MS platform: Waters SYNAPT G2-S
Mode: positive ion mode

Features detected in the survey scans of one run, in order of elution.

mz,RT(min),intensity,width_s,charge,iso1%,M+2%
344.874,4.44,1.6e2,9,-,-,-
220.920,4.44,1.5e2,15,-,-,-
237.937,4.44,1.2e2,12,-,-,-
335.173,4.44,1.2e2,8,-,-,-
307.861,4.44,1.1e2,6,-,-,-
379.193,4.46,2.3e2,7,-,-,-
114.960,4.46,1.8e2,29,-,-,-
182.963,4.46,7.0e1,7,-,-,-
401.238,4.47,2.5e2,27,-,-,-
192.161,4.47,2.1e2,11,-,-,-
218.928,4.47,1.5e2,11,-,-,-
219.897,4.47,7.4e1,11,-,-,-
131.003,4.51,2.5e2,11,-,-,-
229.143,4.51,2.5e2,13,-,-,-
301.078,4.51,2.0e2,23,-,-,-
249.872,4.51,1.9e2,17,-,-,-
423.220,4.51,1.7e2,8,-,-,-
239.090,4.51,1.2e2,9,-,-,-
321.886,4.51,9.1e1,5,-,-,-
282.222,4.51,8.1e1,6,-,-,-
163.042,4.52,2.9e2,6,-,-,-
248.915,4.52,1.3e2,27,-,-,-
114.972,4.52,8.8e1,20,-,-,-
158.962,4.54,2.4e2,10,-,-,-
138.964,4.54,2.2e2,20,-,-,-
149.024,4.54,1.7e2,12,-,-,-
268.911,4.56,9.9e1,11,-,-,-
192.157,4.56,9.8e1,5,-,-,-
174.991,4.56,9.3e1,25,-,-,-
127.039,4.58,2.0e2,45,-,-,-
195.121,4.58,1.2e2,14,-,-,-
223.907,4.58,1.0e2,11,-,-,-
232.989,4.60,8.5e2,7,-,-,-
116.976,4.60,6.1e2,108,-,-,-
234.986,4.60,3.8e2,10,-,-,-
173.079,4.60,3.1e2,34,-,-,-
166.959,4.60,2.7e2,9,-,-,-
190.933,4.60,2.2e2,14,-,-,-
506.322,4.60,1.5e2,16,-,-,-
109.005,4.60,1.4e2,8,-,-,-
172.995,4.60,1.3e2,7,-,-,-
136.931,4.60,1.2e2,27,-,-,-
183.113,4.60,1.2e2,14,-,-,-
177.127,4.60,1.1e2,16,-,-,-
129.015,4.62,1.4e2,14,-,-,-
220.111,4.62,1.3e2,15,-,-,-
170.999,4.64,2.4e2,7,-,-,-
414.270,4.64,1.7e2,11,-,-,-
191.105,4.64,1.5e2,18,-,-,-
181.110,4.64,1.3e2,13,-,-,-
220.920,4.64,1.0e2,7,-,-,-
209.118,4.64,9.7e1,8,-,-,-
218.930,4.66,1.3e2,20,-,-,-
149.014,4.67,1.6e2,17,-,-,-
170.098,4.69,2.7e2,10,-,-,-
413.267,4.71,3.8e2,7,-,-,-
220.935,4.71,1.6e2,6,-,-,-
182.961,4.71,9.7e1,14,-,-,-
277.867,4.71,8.9e1,10,-,-,-
208.983,4.71,8.2e1,8,-,-,-
181.986,4.71,7.5e1,10,-,-,-
244.917,4.72,1.6e2,16,-,-,-
268.922,4.72,8.5e1,7,-,-,-
102.014,4.74,5.9e2,75,-,-,-
173.983,4.74,3.2e2,8,-,-,-
236.170,4.74,2.5e2,13,-,-,-
172.096,4.74,2.4e2,6,-,-,-
180.986,4.74,1.8e2,25,-,-,-
197.129,4.74,7.9e1,9,-,-,-
104.009,4.76,2.8e2,4,-,-,-
117.935,4.76,2.6e2,7,-,-,-
150.114,4.76,1.8e2,10,-,-,-
127.967,4.76,8.6e1,18,-,-,-
273.170,4.78,1.6e2,4,-,-,-
174.129,4.79,2.2e2,25,-,-,-
106.992,4.79,1.9e2,21,-,-,-
576.318,4.79,1.6e2,4,-,-,-
144.035,4.81,2.0e2,15,-,-,-
149.024,4.81,1.1e2,9,-,-,-
146.031,4.81,9.2e1,7,-,-,-
124.087,4.81,6.3e1,8,-,-,-
159.957,4.83,5.7e2,20,-,-,-
301.075,4.83,3.0e2,13,-,-,-
126.972,4.83,1.9e2,14,-,-,-
151.924,4.83,1.0e2,12,-,-,-
131.003,4.84,2.3e2,24,-,-,-
152.071,4.84,9.4e1,12,-,-,-
131.986,4.84,7.1e1,14,-,-,-
207.986,4.87,1.2e2,33,-,-,-
263.890,4.87,1.2e2,9,-,-,-
418.266,4.87,7.4e1,12,-,-,-
170.097,4.89,3.6e2,11,-,-,-
188.074,4.89,1.9e2,20,-,-,-
166.957,4.91,1.8e2,10,-,-,-
105.005,4.91,1.6e2,20,-,-,-
594.369,4.91,1.2e2,19,-,-,-
282.221,4.92,1.4e2,6,-,-,-
155.961,4.92,9.4e1,6,-,-,-
179.991,4.92,7.3e1,7,-,-,-
192.160,4.94,2.3e2,4,-,-,-
291.141,4.94,1.8e2,4,-,-,-
100.958,4.94,1.3e2,8,-,-,-
226.965,4.94,1.0e2,6,-,-,-
196.958,4.94,9.7e1,11,-,-,-
291.896,4.94,8.8e1,6,-,-,-
144.102,4.96,1.5e2,12,-,-,-
149.023,4.96,1.3e2,8,-,-,-
233.078,4.98,1.5e2,14,-,-,-
350.895,4.98,8.5e1,8,-,-,-
274.948,4.99,1.9e2,19,-,-,-
177.967,4.99,1.5e2,4,-,-,-
104.071,4.99,1.2e2,28,-,-,-
181.986,4.99,8.7e1,13,-,-,-
228.231,4.99,8.4e1,9,-,-,-
165.037,5.01,2.0e2,17,-,-,-
209.939,5.03,3.6e2,12,-,-,-
335.169,5.03,3.0e2,9,-,-,-
436.775,5.03,2.6e2,4,-,-,-
282.904,5.03,2.0e2,7,-,-,-
429.241,5.03,1.7e2,13,-,-,-
190.933,5.03,1.5e2,16,-,-,-
251.162,5.04,1.1e2,8,-,-,-
186.922,5.04,9.5e1,6,-,-,-
173.079,5.06,2.4e2,17,-,-,-
112.957,5.06,1.4e2,21,-,-,-
131.064,5.06,1.2e2,10,-,-,-
357.211,5.10,1.8e2,16,-,-,-
311.165,5.10,1.5e2,29,-,-,-
192.940,5.10,1.3e2,8,-,-,-
174.992,5.10,1.0e2,10,-,-,-
280.099,5.11,2.6e2,9,-,-,-
106.993,5.11,2.2e2,11,-,-,-
413.262,5.14,3.2e2,8,-,-,-
445.262,5.14,2.2e2,17,-,-,-
660.343,5.14,2.2e2,9,-,-,-
229.143,5.14,2.1e2,11,-,-,-
237.933,5.14,1.6e2,11,-,-,-
103.957,5.14,1.5e2,5,-,-,-
161.097,5.14,1.1e2,9,-,-,-
217.105,5.16,3.5e2,8,-,-,-
187.126,5.16,3.4e2,11,-,-,-
201.887,5.19,2.1e2,4,-,-,-
401.236,5.19,2.1e2,16,-,-,-
160.965,5.21,4.0e2,6,-,-,-
462.289,5.23,1.9e2,13,-,-,-
145.031,5.50,4.3e2,6,-,-,-
173.079,5.50,4.2e2,11,-,-,-
137.987,5.56,4.0e2,10,-,-,-
280.098,5.58,2.9e2,10,-,-,-
194.118,5.62,5.0e2,31,-,-,-
125.987,5.78,8.8e2,12,-,-,-
236.168,5.78,6.2e2,31,-,-,-
933.312,6.23,1.7e3,21,-,-,-
936.661,6.40,1.6e3,6,-,-,-
936.257,6.46,1.3e3,15,-,-,-
985.953,6.48,1.5e3,12,-,-,-
1050.735,6.48,1.3e3,12,-,-,-
982.421,6.52,1.5e3,9,-,-,-
935.710,6.52,1.4e3,11,-,-,-
1040.576,6.55,1.6e3,10,-,-,-
985.058,6.57,1.6e3,8,-,-,-
1037.181,6.60,1.5e3,13,-,-,-
1170.762,6.60,1.2e3,12,-,-,-
1101.958,6.62,1.3e3,16,-,-,-
1182.152,6.64,1.4e3,19,-,-,-
985.288,6.64,1.3e3,6,-,-,-
1040.016,6.64,1.1e3,13,-,-,-
1039.419,6.66,1.5e3,8,1,82,-
933.210,6.66,1.1e3,10,-,-,-
1181.391,6.67,1.3e3,8,-,-,-
1112.136,6.69,1.4e3,15,-,-,-
1169.647,6.69,1.1e3,10,-,-,-
982.169,6.72,1.7e3,9,-,-,-
982.211,6.75,1.6e3,9,-,-,-
250.177,6.75,1.6e3,6,-,-,-
1166.640,6.75,1.2e3,8,-,-,-
984.961,6.75,1.2e3,16,-,-,-
1050.744,6.75,1.1e3,10,-,-,-
1112.077,6.75,9.9e2,10,-,-,-
1112.666,6.77,1.1e3,10,-,-,-
1112.611,6.77,7.7e2,8,-,-,-
1170.017,6.79,1.5e3,13,-,-,-
995.439,6.79,1.1e3,9,-,-,-
1101.638,6.79,1.1e3,13,-,-,-
1169.631,6.80,1.3e3,12,-,-,-
1100.298,6.80,1.1e3,14,-,-,-
985.742,6.80,1.1e3,9,-,-,-
1181.567,6.82,1.6e3,12,-,-,-
1181.522,6.82,1.4e3,22,2,132,-
1166.313,6.82,1.4e3,6,-,-,-
1169.891,6.82,1.0e3,6,-,-,-
985.903,6.84,1.1e3,9,-,-,-
984.688,6.84,8.0e2,9,-,-,-
1166.151,6.86,1.6e3,7,-,-,-
1097.900,6.87,1.4e3,10,-,-,-
1166.628,6.87,9.8e2,8,-,-,-
1166.015,6.87,9.2e2,9,-,-,-
1170.768,6.89,1.3e3,6,-,-,-
985.848,6.91,1.1e3,5,-,-,-
1177.266,6.91,1.0e3,10,-,-,-
